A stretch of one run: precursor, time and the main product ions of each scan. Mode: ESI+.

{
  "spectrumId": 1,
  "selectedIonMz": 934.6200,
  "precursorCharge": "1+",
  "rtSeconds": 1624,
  "x": [283.062, 652.641, 673.595, 674.531, 675.461, 749.519, 878.669, 905.686, 916.744, 934.614],
  "intensity": [13, 10, 15, 100, 7, 9, 7, 6, 22, 28]
}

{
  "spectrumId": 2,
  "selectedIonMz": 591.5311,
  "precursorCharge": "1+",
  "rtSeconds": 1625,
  "x": [247.208, 251.172, 253.185, 265.201, 321.251, 517.498, 535.310, 573.453, 574.412, 591.538],
  "intensity": [6, 6, 11, 29, 6, 7, 8, 8, 11, 100]
}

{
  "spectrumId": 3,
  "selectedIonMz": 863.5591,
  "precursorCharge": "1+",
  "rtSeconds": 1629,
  "x": [510.376, 511.425, 539.327, 603.614, 649.518, 652.647, 677.789, 678.579, 827.680, 845.642],
  "intensity": [25, 40, 7, 31, 12, 42, 12, 100, 9, 55]
}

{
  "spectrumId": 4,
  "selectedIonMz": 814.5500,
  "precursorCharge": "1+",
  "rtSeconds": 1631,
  "x": [183.976, 603.545, 627.573, 628.597, 629.536, 630.259, 778.511, 796.541],
  "intensity": [2, 5, 11, 16, 100, 5, 1, 5]
}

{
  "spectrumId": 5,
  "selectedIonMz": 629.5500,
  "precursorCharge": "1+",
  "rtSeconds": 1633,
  "x": [163.060, 175.087, 267.212, 271.206, 289.206, 341.283, 342.274, 343.286, 345.248, 555.559],
  "intensity": [13, 9, 21, 20, 27, 69, 72, 39, 100, 13]
}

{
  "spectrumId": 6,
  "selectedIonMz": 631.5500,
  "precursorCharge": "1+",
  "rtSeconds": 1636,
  "x": [163.085, 267.223, 268.213, 272.210, 289.215, 290.216, 345.260, 346.260, 347.245, 556.538],
  "intensity": [17, 20, 18, 16, 23, 25, 66, 100, 23, 22]
}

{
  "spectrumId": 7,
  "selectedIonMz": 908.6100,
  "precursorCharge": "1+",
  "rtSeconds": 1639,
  "x": [281.160, 282.964, 628.597, 648.527, 649.603, 650.606, 712.613, 879.704, 890.616, 891.624],
  "intensity": [13, 24, 26, 100, 25, 55, 19, 61, 81, 17]
}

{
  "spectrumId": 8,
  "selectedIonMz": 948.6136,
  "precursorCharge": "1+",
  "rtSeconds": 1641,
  "x": [629.641, 763.441, 801.548, 819.490, 875.534, 892.643, 912.666, 913.710, 930.773, 931.768],
  "intensity": [52, 25, 20, 100, 31, 24, 22, 36, 91, 55]
}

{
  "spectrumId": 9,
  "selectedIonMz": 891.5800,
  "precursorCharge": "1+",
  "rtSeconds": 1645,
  "x": [606.417, 629.575, 630.704, 631.591, 706.570, 831.728, 856.559, 862.707, 873.561, 874.447],
  "intensity": [7, 27, 34, 100, 6, 7, 7, 7, 37, 13]
}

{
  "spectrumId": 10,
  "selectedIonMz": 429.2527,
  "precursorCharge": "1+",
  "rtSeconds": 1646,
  "x": [309.240, 317.146, 318.933, 327.267, 341.000, 373.200, 374.282, 411.313],
  "intensity": [1, 4, 2, 1, 10, 100, 1, 5]
}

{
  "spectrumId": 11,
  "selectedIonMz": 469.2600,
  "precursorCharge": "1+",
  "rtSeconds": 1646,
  "x": [298.307, 316.317, 363.204, 397.305, 399.180, 413.224, 433.282, 469.258],
  "intensity": [1, 1, 6, 5, 21, 1, 63, 100]
}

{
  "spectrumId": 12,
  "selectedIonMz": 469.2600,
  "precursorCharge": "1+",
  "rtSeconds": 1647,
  "x": [298.328, 316.301, 399.168, 412.299, 413.234, 433.284, 434.347, 451.320, 452.315, 469.259],
  "intensity": [1, 1, 51, 1, 9, 100, 1, 5, 1, 29]
}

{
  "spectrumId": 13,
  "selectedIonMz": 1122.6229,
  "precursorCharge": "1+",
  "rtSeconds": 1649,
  "x": [289.113, 573.300, 759.399, 857.447, 873.528, 891.487, 909.555, 989.517, 1007.627, 1105.607],
  "intensity": [15, 18, 7, 100, 4, 5, 7, 15, 6, 22]
}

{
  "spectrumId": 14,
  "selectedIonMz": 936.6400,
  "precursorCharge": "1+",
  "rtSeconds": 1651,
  "x": [676.521, 694.386, 695.335, 732.406, 733.406, 750.428, 751.379, 789.487, 807.467, 901.589],
  "intensity": [21, 19, 24, 13, 22, 49, 100, 12, 26, 17]
}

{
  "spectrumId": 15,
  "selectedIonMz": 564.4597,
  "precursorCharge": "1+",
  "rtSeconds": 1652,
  "x": [265.126, 270.284, 321.201, 332.270, 382.273, 398.172, 458.219, 508.373, 546.475, 547.437],
  "intensity": [2, 100, 27, 2, 4, 2, 4, 2, 57, 3]
}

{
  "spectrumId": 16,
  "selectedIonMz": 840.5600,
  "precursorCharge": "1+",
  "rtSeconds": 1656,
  "x": [183.998, 259.134, 629.562, 653.583, 654.606, 655.572, 656.466, 742.598, 822.591],
  "intensity": [1, 2, 3, 11, 15, 100, 2, 1, 7]
}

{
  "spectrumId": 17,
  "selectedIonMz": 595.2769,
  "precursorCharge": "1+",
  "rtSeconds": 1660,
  "x": [184.049, 239.184, 321.981, 357.063, 371.038, 538.410, 539.319, 576.386, 577.561, 578.264],
  "intensity": [4, 34, 25, 1, 1, 1, 5, 3, 13, 100]
}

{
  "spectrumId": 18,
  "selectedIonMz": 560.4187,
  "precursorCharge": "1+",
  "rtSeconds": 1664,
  "x": [251.246, 473.388, 500.444, 504.371, 514.474, 517.270, 518.438, 524.486, 542.406, 543.363],
  "intensity": [6, 7, 17, 84, 9, 7, 6, 10, 100, 55]
}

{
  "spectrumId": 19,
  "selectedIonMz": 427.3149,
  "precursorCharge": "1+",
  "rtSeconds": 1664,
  "x": [315.189, 327.178, 328.233, 345.241, 353.221, 371.212, 397.267, 408.346, 409.268, 410.229],
  "intensity": [3, 100, 4, 7, 3, 25, 16, 3, 30, 4]
}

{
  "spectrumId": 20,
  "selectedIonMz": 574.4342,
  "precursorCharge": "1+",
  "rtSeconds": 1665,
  "x": [319.110, 375.144, 427.334, 445.313, 455.429, 500.457, 518.313, 528.436, 556.380, 557.354],
  "intensity": [100, 51, 15, 17, 18, 12, 53, 10, 58, 26]
}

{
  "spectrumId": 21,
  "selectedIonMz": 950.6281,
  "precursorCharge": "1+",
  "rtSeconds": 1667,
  "x": [543.314, 597.242, 653.264, 691.408, 709.297, 747.442, 765.380, 803.514, 821.364, 859.552],
  "intensity": [4, 6, 26, 8, 84, 20, 100, 9, 15, 5]
}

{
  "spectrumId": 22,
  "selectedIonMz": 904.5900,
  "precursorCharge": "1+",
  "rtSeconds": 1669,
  "x": [635.601, 644.622, 719.569, 844.640, 848.535, 850.720, 868.623, 869.717, 886.556, 887.643],
  "intensity": [7, 7, 9, 11, 12, 8, 9, 19, 100, 37]
}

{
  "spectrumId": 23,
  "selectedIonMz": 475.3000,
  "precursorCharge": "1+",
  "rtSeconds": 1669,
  "x": [250.071, 251.045, 305.129, 306.131, 307.109, 361.191, 362.194, 363.197, 419.228, 419.277],
  "intensity": [5, 62, 10, 41, 98, 13, 71, 100, 28, 7]
}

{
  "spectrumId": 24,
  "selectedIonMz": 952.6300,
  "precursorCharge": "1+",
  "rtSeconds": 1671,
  "x": [654.326, 655.290, 710.361, 711.336, 748.426, 749.449, 765.514, 766.523, 767.412, 823.402],
  "intensity": [21, 18, 60, 76, 11, 24, 14, 67, 100, 18]
}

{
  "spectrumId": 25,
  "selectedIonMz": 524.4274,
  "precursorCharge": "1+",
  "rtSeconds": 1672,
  "x": [184.034, 270.257, 271.232, 281.135, 288.289, 468.360, 469.326, 506.425, 507.412],
  "intensity": [2, 100, 6, 3, 1, 1, 1, 24, 6]
}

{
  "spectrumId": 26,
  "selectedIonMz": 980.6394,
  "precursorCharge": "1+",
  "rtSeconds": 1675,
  "x": [259.121, 747.375, 785.552, 803.441, 841.569, 859.648, 897.646, 915.559, 931.658, 962.696],
  "intensity": [18, 9, 40, 39, 90, 36, 100, 15, 19, 16]
}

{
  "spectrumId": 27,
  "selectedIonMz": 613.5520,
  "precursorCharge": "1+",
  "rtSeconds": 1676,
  "x": [171.042, 203.097, 269.169, 271.194, 287.158, 309.217, 327.248, 381.321, 557.288, 595.336],
  "intensity": [12, 35, 100, 15, 25, 27, 72, 16, 43, 30]
}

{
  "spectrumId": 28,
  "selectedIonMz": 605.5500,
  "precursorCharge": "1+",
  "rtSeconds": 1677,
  "x": [247.192, 265.210, 266.211, 267.218, 321.249, 342.277, 531.536, 549.398, 587.479, 605.554],
  "intensity": [8, 35, 9, 14, 9, 7, 8, 8, 6, 100]
}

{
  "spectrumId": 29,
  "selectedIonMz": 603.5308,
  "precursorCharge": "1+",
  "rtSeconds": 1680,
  "x": [245.181, 247.186, 263.189, 265.198, 267.222, 319.206, 321.234, 341.266, 529.514, 603.539],
  "intensity": [7, 10, 18, 51, 9, 18, 10, 70, 12, 100]
}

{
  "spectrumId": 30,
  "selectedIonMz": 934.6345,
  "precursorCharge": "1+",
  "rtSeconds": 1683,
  "x": [527.313, 675.416, 693.307, 731.416, 748.802, 749.440, 787.557, 805.507, 843.597, 899.700],
  "intensity": [8, 5, 33, 28, 9, 100, 11, 24, 8, 13]
}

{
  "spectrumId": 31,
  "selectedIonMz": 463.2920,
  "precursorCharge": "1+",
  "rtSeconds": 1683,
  "x": [184.111, 196.957, 351.187, 363.185, 364.074, 407.264, 427.320, 428.408, 433.357, 445.320],
  "intensity": [2, 3, 2, 100, 2, 14, 78, 2, 12, 19]
}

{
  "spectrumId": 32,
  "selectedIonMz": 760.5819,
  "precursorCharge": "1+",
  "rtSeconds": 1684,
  "x": [184.003, 184.825, 496.321, 504.360, 522.348, 575.534, 603.599, 606.643, 742.545, 743.504],
  "intensity": [100, 3, 1, 3, 19, 12, 2, 5, 7, 2]
}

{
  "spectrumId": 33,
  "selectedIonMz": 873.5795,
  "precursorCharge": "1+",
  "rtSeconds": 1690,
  "x": [124.998, 184.072, 185.076, 207.125, 219.171, 233.152, 259.169, 272.290, 283.016, 309.887],
  "intensity": [3, 100, 11, 3, 3, 5, 4, 3, 18, 3]
}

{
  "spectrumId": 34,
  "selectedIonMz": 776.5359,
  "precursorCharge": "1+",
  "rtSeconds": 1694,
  "x": [184.005, 496.472, 577.549, 591.538, 592.203, 758.585],
  "intensity": [5, 1, 23, 100, 5, 22]
}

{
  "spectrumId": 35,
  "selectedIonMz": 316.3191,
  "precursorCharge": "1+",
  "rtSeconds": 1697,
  "x": [88.117, 218.137, 259.204, 260.147, 261.094, 270.252, 272.279, 288.351, 298.362, 299.263],
  "intensity": [7, 14, 7, 27, 6, 40, 7, 25, 100, 8]
}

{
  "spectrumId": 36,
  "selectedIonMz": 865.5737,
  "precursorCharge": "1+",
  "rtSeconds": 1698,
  "x": [184.004, 605.575, 647.487, 652.479, 654.566, 679.669, 680.600, 829.658, 847.603, 848.652],
  "intensity": [9, 27, 10, 13, 46, 11, 100, 9, 91, 8]
}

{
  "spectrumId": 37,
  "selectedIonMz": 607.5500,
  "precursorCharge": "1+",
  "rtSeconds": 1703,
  "x": [248.207, 265.201, 266.207, 267.199, 268.217, 321.261, 322.254, 532.545, 551.384, 589.472],
  "intensity": [20, 90, 97, 61, 40, 20, 26, 23, 33, 100]
}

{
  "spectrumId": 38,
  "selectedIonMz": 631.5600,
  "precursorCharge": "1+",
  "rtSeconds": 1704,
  "x": [265.203, 271.199, 272.218, 293.235, 341.287, 342.280, 343.271, 345.249, 346.250, 613.521],
  "intensity": [8, 7, 7, 11, 69, 100, 37, 8, 11, 8]
}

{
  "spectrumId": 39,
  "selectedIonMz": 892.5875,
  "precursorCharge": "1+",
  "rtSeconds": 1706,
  "x": [501.161, 557.233, 651.281, 689.375, 707.283, 745.428, 763.331, 801.526, 819.413, 857.548],
  "intensity": [27, 32, 24, 22, 74, 46, 100, 21, 48, 14]
}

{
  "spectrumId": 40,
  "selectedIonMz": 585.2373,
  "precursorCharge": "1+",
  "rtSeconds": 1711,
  "x": [211.142, 339.964, 566.489, 568.153],
  "intensity": [23, 15, 2, 100]
}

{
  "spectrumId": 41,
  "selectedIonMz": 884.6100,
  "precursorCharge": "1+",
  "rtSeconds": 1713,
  "x": [184.051, 283.048, 624.509, 625.581, 699.564, 824.557, 848.681, 856.672, 866.598, 867.603],
  "intensity": [11, 32, 34, 28, 11, 12, 14, 10, 100, 15]
}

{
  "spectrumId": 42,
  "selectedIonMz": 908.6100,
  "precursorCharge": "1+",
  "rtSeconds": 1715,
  "x": [282.979, 287.041, 570.424, 647.663, 648.574, 650.648, 872.733, 878.711, 879.645, 890.689],
  "intensity": [22, 19, 18, 23, 100, 27, 14, 13, 22, 49]
}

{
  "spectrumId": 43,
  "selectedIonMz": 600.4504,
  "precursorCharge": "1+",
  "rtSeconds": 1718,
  "x": [203.140, 269.226, 270.274, 313.223, 314.228, 499.320, 543.360, 544.364, 582.466, 583.494],
  "intensity": [6, 8, 9, 90, 67, 6, 22, 100, 32, 20]
}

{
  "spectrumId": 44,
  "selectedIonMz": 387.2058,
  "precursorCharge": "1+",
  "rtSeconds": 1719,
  "x": [275.082, 331.144, 349.214, 350.218, 387.206],
  "intensity": [25, 100, 2, 1, 66]
}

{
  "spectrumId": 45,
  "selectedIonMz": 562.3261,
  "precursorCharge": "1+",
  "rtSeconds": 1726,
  "x": [206.090, 224.080, 252.086, 255.060, 270.219, 311.136, 328.117, 506.298, 516.383, 544.441],
  "intensity": [29, 17, 62, 24, 11, 32, 75, 69, 100, 55]
}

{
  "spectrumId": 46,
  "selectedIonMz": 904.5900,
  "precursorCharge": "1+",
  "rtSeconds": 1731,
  "x": [298.984, 605.436, 644.543, 706.497, 789.504, 844.313, 868.641, 869.638, 886.568, 887.700],
  "intensity": [43, 10, 14, 7, 7, 6, 10, 7, 100, 37]
}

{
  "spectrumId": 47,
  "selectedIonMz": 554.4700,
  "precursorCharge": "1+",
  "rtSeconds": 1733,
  "x": [195.137, 196.140, 270.277, 282.177, 298.309, 299.312, 300.315, 535.451, 536.455, 554.466],
  "intensity": [3, 2, 1, 1, 5, 7, 4, 3, 13, 100]
}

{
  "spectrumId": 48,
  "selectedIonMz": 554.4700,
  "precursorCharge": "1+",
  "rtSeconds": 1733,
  "x": [270.229, 282.130, 298.276, 299.273, 300.283, 344.224, 498.376, 534.470, 535.484, 536.477],
  "intensity": [3, 3, 16, 21, 12, 2, 5, 3, 39, 100]
}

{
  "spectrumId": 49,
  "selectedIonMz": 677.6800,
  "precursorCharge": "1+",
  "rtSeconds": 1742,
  "x": [183.988, 185.032, 338.315, 339.297, 340.261, 617.518, 621.355, 622.361, 659.470, 660.501],
  "intensity": [34, 6, 52, 100, 55, 5, 16, 5, 5, 9]
}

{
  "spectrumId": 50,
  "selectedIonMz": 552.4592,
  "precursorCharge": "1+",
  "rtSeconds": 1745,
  "x": [195.077, 281.155, 298.284, 342.220, 496.297, 534.472, 535.446, 552.455],
  "intensity": [1, 2, 14, 1, 1, 38, 1, 100]
}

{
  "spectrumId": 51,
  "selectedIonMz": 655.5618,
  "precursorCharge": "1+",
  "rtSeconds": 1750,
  "x": [203.195, 297.223, 341.248, 369.301, 371.269, 581.543, 599.325, 637.442, 638.304, 655.569],
  "intensity": [20, 16, 51, 80, 64, 15, 100, 26, 56, 91]
}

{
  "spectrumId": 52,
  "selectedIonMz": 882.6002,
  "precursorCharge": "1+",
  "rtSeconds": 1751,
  "x": [544.327, 572.541, 600.617, 622.530, 623.666, 627.725, 795.531, 822.697, 864.499, 865.631],
  "intensity": [30, 13, 13, 68, 26, 14, 33, 15, 100, 26]
}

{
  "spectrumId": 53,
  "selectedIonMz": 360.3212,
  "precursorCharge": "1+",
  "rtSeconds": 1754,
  "x": [177.187, 268.256, 298.345, 304.154, 305.101, 324.136, 325.151, 341.421, 342.211, 343.293],
  "intensity": [11, 16, 8, 89, 7, 9, 15, 13, 100, 30]
}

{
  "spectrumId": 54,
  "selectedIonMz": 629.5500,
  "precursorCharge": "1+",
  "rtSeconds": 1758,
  "x": [267.197, 271.183, 289.201, 341.273, 342.251, 343.263, 345.241, 555.485, 611.489, 629.553],
  "intensity": [4, 8, 5, 100, 30, 11, 18, 2, 3, 18]
}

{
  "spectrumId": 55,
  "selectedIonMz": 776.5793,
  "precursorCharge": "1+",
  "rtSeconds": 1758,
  "x": [184.005, 185.011, 504.364, 512.344, 577.533, 591.524, 592.131, 758.578, 759.564],
  "intensity": [85, 2, 1, 1, 17, 92, 4, 100, 2]
}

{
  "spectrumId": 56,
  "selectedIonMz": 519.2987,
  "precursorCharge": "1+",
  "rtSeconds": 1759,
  "x": [245.035, 301.097, 351.111, 357.160, 388.208, 407.175, 463.237, 519.303],
  "intensity": [21, 100, 1, 14, 1, 77, 100, 2]
}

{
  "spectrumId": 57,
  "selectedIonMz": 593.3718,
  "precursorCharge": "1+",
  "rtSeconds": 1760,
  "x": [298.291, 459.289, 519.301, 536.335, 537.330, 547.441, 574.626, 575.506, 576.406, 584.946],
  "intensity": [15, 11, 21, 11, 100, 27, 9, 69, 9, 20]
}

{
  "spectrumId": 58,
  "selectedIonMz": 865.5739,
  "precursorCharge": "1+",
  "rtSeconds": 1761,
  "x": [272.208, 605.591, 654.643, 679.660, 680.579, 809.464, 819.493, 829.668, 847.597, 848.585],
  "intensity": [7, 23, 35, 19, 100, 7, 8, 9, 58, 15]
}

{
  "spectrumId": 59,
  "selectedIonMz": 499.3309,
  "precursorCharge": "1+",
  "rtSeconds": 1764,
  "x": [94.130, 101.138, 145.985, 235.995, 298.337, 331.146, 387.205, 398.677, 443.269, 499.331],
  "intensity": [4, 4, 4, 4, 4, 5, 39, 5, 100, 81]
}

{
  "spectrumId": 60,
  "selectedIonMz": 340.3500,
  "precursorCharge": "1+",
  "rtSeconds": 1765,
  "x": [241.206, 255.249, 269.260, 283.250, 304.305, 305.324, 321.352, 322.325, 323.316, 340.346],
  "intensity": [4, 4, 4, 4, 52, 21, 3, 100, 42, 3]
}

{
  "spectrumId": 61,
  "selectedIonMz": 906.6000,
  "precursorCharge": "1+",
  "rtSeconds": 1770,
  "x": [283.138, 568.461, 646.440, 678.574, 721.683, 819.446, 860.598, 888.682, 889.651, 899.348],
  "intensity": [20, 14, 80, 16, 15, 20, 14, 100, 25, 13]
}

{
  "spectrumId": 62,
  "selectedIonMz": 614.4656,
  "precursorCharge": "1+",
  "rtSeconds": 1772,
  "x": [269.169, 270.183, 327.258, 328.280, 513.427, 558.438, 579.452, 595.472, 596.374, 597.408],
  "intensity": [18, 12, 58, 23, 14, 37, 18, 11, 71, 100]
}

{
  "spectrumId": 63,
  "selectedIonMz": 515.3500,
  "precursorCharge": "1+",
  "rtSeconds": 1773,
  "x": [270.277, 363.248, 402.225, 403.193, 403.232, 415.315, 433.326, 457.283, 458.287, 459.291],
  "intensity": [4, 3, 11, 7, 13, 5, 4, 4, 37, 100]
}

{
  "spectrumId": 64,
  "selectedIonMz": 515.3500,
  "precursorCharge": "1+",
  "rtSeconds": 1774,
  "x": [457.399, 458.337, 459.269, 459.919],
  "intensity": [14, 100, 42, 2]
}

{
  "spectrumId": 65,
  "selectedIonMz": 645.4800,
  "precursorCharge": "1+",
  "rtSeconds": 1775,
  "x": [132.073, 133.072, 184.043, 341.264, 360.369, 475.332, 589.336, 626.894, 627.547, 628.552],
  "intensity": [92, 35, 34, 32, 15, 29, 44, 26, 100, 27]
}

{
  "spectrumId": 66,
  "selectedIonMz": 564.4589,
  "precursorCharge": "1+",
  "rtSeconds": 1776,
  "x": [254.269, 265.109, 270.251, 271.143, 316.282, 332.306, 423.392, 508.413, 546.445, 547.393],
  "intensity": [2, 8, 100, 3, 9, 6, 5, 25, 29, 3]
}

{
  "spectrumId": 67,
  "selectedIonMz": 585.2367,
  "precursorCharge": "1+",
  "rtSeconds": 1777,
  "x": [211.172, 270.250, 297.179, 298.293, 340.016, 374.321, 528.441, 529.391, 566.543, 568.088],
  "intensity": [21, 8, 8, 8, 12, 5, 5, 74, 11, 100]
}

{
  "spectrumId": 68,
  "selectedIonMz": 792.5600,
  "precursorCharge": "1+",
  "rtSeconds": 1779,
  "x": [184.001, 408.247, 605.576, 606.609, 607.544, 608.246, 651.536, 758.574, 774.562],
  "intensity": [4, 1, 14, 19, 100, 5, 2, 3, 12]
}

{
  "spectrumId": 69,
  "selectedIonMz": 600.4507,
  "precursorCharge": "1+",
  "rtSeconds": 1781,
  "x": [269.253, 270.318, 313.248, 314.251, 513.414, 544.427, 581.708, 582.549, 583.602, 600.443],
  "intensity": [11, 12, 100, 99, 27, 25, 7, 28, 22, 29]
}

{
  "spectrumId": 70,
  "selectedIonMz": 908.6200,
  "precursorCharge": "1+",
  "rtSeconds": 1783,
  "x": [283.006, 286.759, 591.424, 647.509, 648.509, 650.537, 873.791, 879.635, 890.553, 891.687],
  "intensity": [16, 10, 15, 18, 100, 15, 12, 14, 32, 16]
}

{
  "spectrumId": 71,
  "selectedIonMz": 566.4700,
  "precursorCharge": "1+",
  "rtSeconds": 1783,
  "x": [270.277, 271.281, 272.283, 295.189, 298.309, 316.319, 338.231, 356.241, 548.465, 566.475],
  "intensity": [4, 4, 1, 9, 16, 2, 5, 6, 36, 100]
}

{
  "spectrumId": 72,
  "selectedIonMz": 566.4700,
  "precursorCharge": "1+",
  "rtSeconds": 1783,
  "x": [270.307, 271.230, 272.261, 295.143, 298.271, 316.285, 356.212, 510.491, 548.483, 549.477],
  "intensity": [3, 4, 2, 4, 17, 3, 4, 3, 100, 7]
}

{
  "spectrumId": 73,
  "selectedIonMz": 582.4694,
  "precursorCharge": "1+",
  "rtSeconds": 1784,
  "x": [298.283, 316.290, 342.273, 354.323, 372.287, 373.290, 456.324, 526.303, 564.464, 565.457],
  "intensity": [69, 55, 4, 5, 100, 61, 5, 7, 62, 7]
}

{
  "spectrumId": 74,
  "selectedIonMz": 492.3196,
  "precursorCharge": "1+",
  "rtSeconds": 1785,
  "x": [210.145, 211.125, 227.199, 270.248, 286.245, 288.279, 435.288, 436.292, 474.458, 475.386],
  "intensity": [78, 18, 27, 78, 21, 13, 28, 60, 67, 100]
}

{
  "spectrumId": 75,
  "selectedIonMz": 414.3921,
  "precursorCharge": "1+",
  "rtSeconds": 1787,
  "x": [171.073, 270.225, 270.829, 288.263, 358.217, 396.316, 397.273],
  "intensity": [47, 100, 5, 2, 1, 3, 2]
}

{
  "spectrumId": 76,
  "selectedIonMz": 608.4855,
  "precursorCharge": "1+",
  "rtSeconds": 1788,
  "x": [265.185, 266.215, 267.193, 298.282, 299.258, 337.162, 371.010, 552.382, 590.505, 591.472],
  "intensity": [3, 3, 2, 100, 6, 6, 2, 6, 27, 4]
}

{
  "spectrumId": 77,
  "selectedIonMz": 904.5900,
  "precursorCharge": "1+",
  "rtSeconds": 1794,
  "x": [298.945, 605.608, 636.499, 644.597, 664.517, 789.430, 845.732, 868.711, 886.551, 887.650],
  "intensity": [21, 10, 7, 13, 7, 8, 7, 12, 100, 47]
}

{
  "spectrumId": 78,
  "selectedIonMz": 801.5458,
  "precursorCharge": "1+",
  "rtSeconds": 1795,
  "x": [183.987, 203.049, 219.102, 560.167, 580.373, 616.534, 728.368, 782.566, 783.755, 784.526],
  "intensity": [9, 6, 100, 4, 3, 3, 9, 5, 18, 31]
}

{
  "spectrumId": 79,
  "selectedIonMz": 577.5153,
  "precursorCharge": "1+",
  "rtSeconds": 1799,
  "x": [135.043, 237.173, 239.170, 247.190, 265.215, 321.234, 503.476, 521.339, 559.437, 577.523],
  "intensity": [4, 5, 19, 8, 38, 11, 7, 5, 6, 100]
}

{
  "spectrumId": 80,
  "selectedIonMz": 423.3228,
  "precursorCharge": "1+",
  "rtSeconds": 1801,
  "x": [311.181, 339.247, 357.354, 367.257, 387.373, 395.229, 405.290, 406.266, 407.327, 408.331],
  "intensity": [6, 6, 3, 100, 3, 8, 28, 3, 2, 16]
}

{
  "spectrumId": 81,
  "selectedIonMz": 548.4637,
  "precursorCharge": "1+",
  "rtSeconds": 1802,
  "x": [219.104, 244.217, 270.240, 271.272, 288.251, 305.188, 492.397, 530.438, 531.394],
  "intensity": [17, 1, 100, 1, 1, 10, 10, 5, 2]
}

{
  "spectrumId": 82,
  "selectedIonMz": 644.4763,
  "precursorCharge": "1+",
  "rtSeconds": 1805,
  "x": [132.088, 285.186, 341.263, 355.317, 359.384, 588.370, 598.507, 609.509, 626.513, 627.410],
  "intensity": [89, 20, 47, 40, 43, 45, 31, 24, 100, 87]
}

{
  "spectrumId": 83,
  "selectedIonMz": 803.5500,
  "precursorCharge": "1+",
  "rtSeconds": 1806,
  "x": [183.982, 219.098, 220.114, 221.092, 339.248, 604.550, 618.554, 730.475, 785.633, 786.520],
  "intensity": [28, 100, 78, 18, 11, 55, 41, 10, 87, 62]
}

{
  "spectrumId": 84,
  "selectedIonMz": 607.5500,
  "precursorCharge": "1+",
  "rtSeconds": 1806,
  "x": [265.282, 266.212, 267.219, 268.236, 298.293, 337.237, 551.299, 552.387, 589.504, 590.506],
  "intensity": [5, 6, 4, 2, 100, 5, 11, 2, 3, 26]
}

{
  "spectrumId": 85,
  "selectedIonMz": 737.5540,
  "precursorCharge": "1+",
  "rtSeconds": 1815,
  "x": [184.005, 184.988, 263.201, 475.333, 496.339, 601.546, 661.515, 681.453, 719.530, 720.459],
  "intensity": [100, 19, 36, 14, 18, 13, 14, 29, 62, 25]
}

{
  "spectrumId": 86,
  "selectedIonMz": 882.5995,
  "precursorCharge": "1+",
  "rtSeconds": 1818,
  "x": [184.049, 282.994, 621.529, 622.525, 627.588, 697.417, 795.564, 846.413, 847.515, 864.635],
  "intensity": [12, 21, 14, 96, 14, 11, 31, 14, 12, 100]
}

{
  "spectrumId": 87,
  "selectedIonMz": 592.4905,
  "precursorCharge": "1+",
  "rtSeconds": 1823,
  "x": [265.229, 298.291, 299.287, 316.325, 321.186, 322.266, 536.442, 574.529, 575.474],
  "intensity": [3, 100, 8, 2, 18, 2, 3, 40, 8]
}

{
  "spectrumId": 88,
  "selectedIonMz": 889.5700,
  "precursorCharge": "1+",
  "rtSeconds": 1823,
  "x": [184.072, 283.017, 284.020, 285.022, 341.300, 365.682, 385.273, 505.235, 607.551, 620.512],
  "intensity": [34, 100, 21, 26, 6, 6, 9, 9, 20, 6]
}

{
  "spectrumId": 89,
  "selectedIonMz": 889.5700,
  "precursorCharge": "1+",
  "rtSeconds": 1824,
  "x": [283.010, 284.967, 505.236, 606.687, 607.564, 627.625, 628.553, 629.532, 704.655, 871.574],
  "intensity": [28, 8, 25, 9, 11, 11, 16, 100, 8, 39]
}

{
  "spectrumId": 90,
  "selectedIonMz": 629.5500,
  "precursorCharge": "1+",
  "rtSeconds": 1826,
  "x": [267.236, 271.198, 289.234, 341.298, 342.278, 343.259, 345.249, 555.525, 573.437, 611.497],
  "intensity": [5, 8, 6, 100, 39, 18, 22, 4, 5, 5]
}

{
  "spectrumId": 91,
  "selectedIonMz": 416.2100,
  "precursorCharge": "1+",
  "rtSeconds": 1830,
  "x": [119.049, 120.040, 127.006, 270.242, 271.275, 278.143, 295.055, 296.091, 398.278, 399.240],
  "intensity": [100, 67, 7, 6, 16, 7, 16, 26, 23, 6]
}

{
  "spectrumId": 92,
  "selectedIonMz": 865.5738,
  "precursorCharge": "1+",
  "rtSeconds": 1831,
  "x": [491.577, 505.181, 654.625, 679.667, 680.594, 695.587, 778.542, 806.538, 847.609, 848.673],
  "intensity": [5, 4, 16, 11, 100, 6, 13, 5, 28, 10]
}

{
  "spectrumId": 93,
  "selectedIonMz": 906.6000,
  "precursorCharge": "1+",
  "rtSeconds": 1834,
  "x": [283.014, 605.506, 646.404, 664.448, 721.492, 846.545, 871.363, 874.267, 888.677, 889.775],
  "intensity": [25, 19, 95, 23, 30, 26, 33, 21, 100, 39]
}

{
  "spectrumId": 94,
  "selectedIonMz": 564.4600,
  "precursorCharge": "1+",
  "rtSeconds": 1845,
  "x": [254.237, 265.105, 270.244, 316.285, 321.210, 332.284, 508.400, 528.349, 546.468, 547.370],
  "intensity": [7, 8, 98, 3, 4, 5, 100, 15, 27, 4]
}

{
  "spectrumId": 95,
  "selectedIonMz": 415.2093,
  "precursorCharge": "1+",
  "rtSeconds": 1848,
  "x": [119.072, 127.004, 133.038, 171.116, 172.063, 270.289, 271.283, 277.086, 295.117, 397.317],
  "intensity": [100, 7, 6, 44, 7, 65, 15, 7, 27, 6]
}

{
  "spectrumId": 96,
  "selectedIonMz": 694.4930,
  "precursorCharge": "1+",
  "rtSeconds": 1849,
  "x": [184.056, 185.037, 514.537, 532.624, 607.457, 608.227, 637.434, 638.420, 676.539, 677.508],
  "intensity": [16, 4, 4, 4, 100, 3, 4, 25, 14, 6]
}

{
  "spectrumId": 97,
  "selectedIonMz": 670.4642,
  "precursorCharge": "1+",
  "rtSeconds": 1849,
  "x": [119.085, 184.072, 270.276, 294.970, 383.217, 425.993, 495.233, 496.098, 529.799, 654.904],
  "intensity": [100, 31, 40, 7, 11, 8, 8, 8, 8, 16]
}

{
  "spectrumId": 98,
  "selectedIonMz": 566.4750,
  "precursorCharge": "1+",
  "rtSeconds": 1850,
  "x": [270.248, 295.153, 298.295, 316.284, 356.205, 440.322, 510.379, 530.419, 548.488, 549.490],
  "intensity": [5, 18, 100, 20, 7, 4, 11, 5, 98, 18]
}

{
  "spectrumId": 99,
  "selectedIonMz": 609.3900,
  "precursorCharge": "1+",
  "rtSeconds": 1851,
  "x": [298.309, 299.312, 337.199, 495.262, 496.266, 497.269, 552.329, 553.332, 590.475, 591.476],
  "intensity": [93, 25, 7, 6, 47, 100, 9, 44, 6, 5]
}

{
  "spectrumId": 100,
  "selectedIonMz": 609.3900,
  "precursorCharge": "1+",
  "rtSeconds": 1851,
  "x": [298.277, 299.274, 496.283, 497.298, 552.386, 553.322, 553.956, 576.496, 590.512, 591.499],
  "intensity": [19, 5, 4, 8, 28, 100, 6, 3, 4, 4]
}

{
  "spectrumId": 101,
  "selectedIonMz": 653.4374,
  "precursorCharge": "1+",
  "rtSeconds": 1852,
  "x": [251.058, 259.023, 341.249, 369.220, 515.328, 517.339, 533.333, 597.318, 625.372, 635.439],
  "intensity": [7, 9, 17, 9, 27, 26, 68, 42, 10, 100]
}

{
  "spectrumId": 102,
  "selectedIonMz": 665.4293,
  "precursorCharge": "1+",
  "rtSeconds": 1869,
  "x": [184.072, 331.145, 387.206, 443.268, 479.233, 497.241, 535.295, 553.302, 591.356, 647.419],
  "intensity": [26, 11, 100, 88, 10, 21, 22, 16, 32, 54]
}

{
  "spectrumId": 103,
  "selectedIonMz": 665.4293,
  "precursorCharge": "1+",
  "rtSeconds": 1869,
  "x": [387.173, 443.263, 499.314, 553.294, 591.370, 609.348, 609.951, 647.405, 648.184],
  "intensity": [1, 10, 8, 5, 11, 68, 2, 100, 4]
}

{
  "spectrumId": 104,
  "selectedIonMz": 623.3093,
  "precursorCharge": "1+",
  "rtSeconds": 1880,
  "x": [184.006, 249.257, 267.215, 321.975, 357.008, 511.265, 567.319, 568.032, 604.682, 606.183],
  "intensity": [1, 1, 19, 9, 3, 10, 100, 4, 1, 36]
}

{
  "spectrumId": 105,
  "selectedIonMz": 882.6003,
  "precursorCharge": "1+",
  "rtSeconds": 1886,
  "x": [145.146, 184.072, 208.910, 283.017, 286.989, 369.697, 379.392, 795.488, 802.305, 882.595],
  "intensity": [4, 100, 5, 45, 13, 4, 5, 9, 5, 21]
}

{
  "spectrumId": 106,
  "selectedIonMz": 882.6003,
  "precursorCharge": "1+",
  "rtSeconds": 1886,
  "x": [183.991, 283.034, 621.535, 622.527, 623.501, 683.591, 779.665, 795.556, 864.598, 865.770],
  "intensity": [8, 16, 16, 100, 16, 10, 10, 33, 65, 8]
}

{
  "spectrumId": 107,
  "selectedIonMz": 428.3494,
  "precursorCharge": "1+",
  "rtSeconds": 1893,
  "x": [243.063, 270.319, 288.250, 299.033, 316.225, 340.982, 353.937, 355.088, 410.422, 411.318],
  "intensity": [15, 3, 18, 83, 3, 7, 11, 100, 11, 15]
}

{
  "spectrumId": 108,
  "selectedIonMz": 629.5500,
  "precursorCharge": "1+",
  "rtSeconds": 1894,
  "x": [267.231, 271.186, 289.213, 327.260, 341.305, 342.287, 343.272, 345.243, 611.522, 629.552],
  "intensity": [5, 9, 8, 3, 100, 42, 23, 22, 6, 29]
}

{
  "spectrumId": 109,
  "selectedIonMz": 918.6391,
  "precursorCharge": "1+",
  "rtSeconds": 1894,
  "x": [149.058, 184.072, 219.172, 283.020, 399.177, 455.239, 464.315, 511.303, 547.229, 567.362],
  "intensity": [6, 33, 31, 5, 100, 38, 5, 35, 7, 5]
}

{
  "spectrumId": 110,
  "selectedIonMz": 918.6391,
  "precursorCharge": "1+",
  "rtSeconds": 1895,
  "x": [399.156, 455.219, 511.320, 565.195, 567.373, 621.195, 623.339, 677.295, 677.971, 733.360],
  "intensity": [9, 11, 22, 96, 4, 100, 7, 67, 3, 17]
}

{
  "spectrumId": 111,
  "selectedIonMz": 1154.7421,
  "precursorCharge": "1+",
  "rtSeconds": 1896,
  "x": [219.173, 221.116, 415.172, 471.235, 563.224, 579.219, 635.281, 691.344, 747.408, 803.466],
  "intensity": [52, 55, 51, 25, 45, 100, 55, 52, 52, 29]
}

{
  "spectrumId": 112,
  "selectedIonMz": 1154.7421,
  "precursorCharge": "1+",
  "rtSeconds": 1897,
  "x": [691.356, 745.272, 747.433, 800.763, 801.395, 856.762, 857.443, 913.495, 951.645, 969.596],
  "intensity": [12, 100, 14, 14, 90, 12, 73, 34, 13, 11]
}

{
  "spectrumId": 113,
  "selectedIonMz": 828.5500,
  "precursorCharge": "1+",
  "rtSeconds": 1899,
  "x": [184.000, 508.352, 627.573, 628.588, 629.567, 630.286, 643.577, 727.523, 809.825, 810.615],
  "intensity": [51, 2, 5, 11, 100, 4, 25, 2, 2, 22]
}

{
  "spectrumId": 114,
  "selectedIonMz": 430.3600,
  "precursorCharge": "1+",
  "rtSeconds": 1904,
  "x": [98.984, 119.086, 149.044, 208.953, 228.750, 311.293, 328.270, 360.027, 411.920, 413.062],
  "intensity": [73, 9, 9, 10, 7, 100, 10, 19, 7, 7]
}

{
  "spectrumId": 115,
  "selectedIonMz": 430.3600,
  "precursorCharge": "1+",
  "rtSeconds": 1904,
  "x": [300.193, 301.114, 311.236, 318.875, 320.871, 341.988, 356.095, 357.120, 412.339, 413.189],
  "intensity": [51, 55, 64, 14, 28, 23, 55, 100, 38, 36]
}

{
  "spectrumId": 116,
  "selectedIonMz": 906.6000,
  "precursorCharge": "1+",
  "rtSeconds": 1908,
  "x": [626.701, 645.815, 646.596, 668.482, 819.573, 821.641, 871.074, 888.582, 889.602, 906.595],
  "intensity": [22, 28, 100, 24, 36, 28, 32, 92, 38, 79]
}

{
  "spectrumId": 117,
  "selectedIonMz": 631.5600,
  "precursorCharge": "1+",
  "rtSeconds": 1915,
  "x": [291.213, 293.219, 341.252, 342.280, 343.332, 347.284, 557.522, 575.375, 613.429, 631.569],
  "intensity": [16, 16, 100, 25, 14, 24, 11, 29, 22, 88]
}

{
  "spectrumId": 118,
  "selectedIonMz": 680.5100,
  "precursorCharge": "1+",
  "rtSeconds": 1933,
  "x": [124.999, 184.072, 185.076, 186.077, 262.252],
  "intensity": [1, 100, 26, 13, 1]
}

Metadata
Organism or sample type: Homo sapiens
Mass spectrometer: LTQ Orbitrap Velos
Preparation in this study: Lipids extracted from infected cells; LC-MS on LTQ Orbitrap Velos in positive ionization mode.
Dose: MOI 5
Time: 36 h post-infection
Treatment: mock infection
Material: cells
Strain: 2B4
Method: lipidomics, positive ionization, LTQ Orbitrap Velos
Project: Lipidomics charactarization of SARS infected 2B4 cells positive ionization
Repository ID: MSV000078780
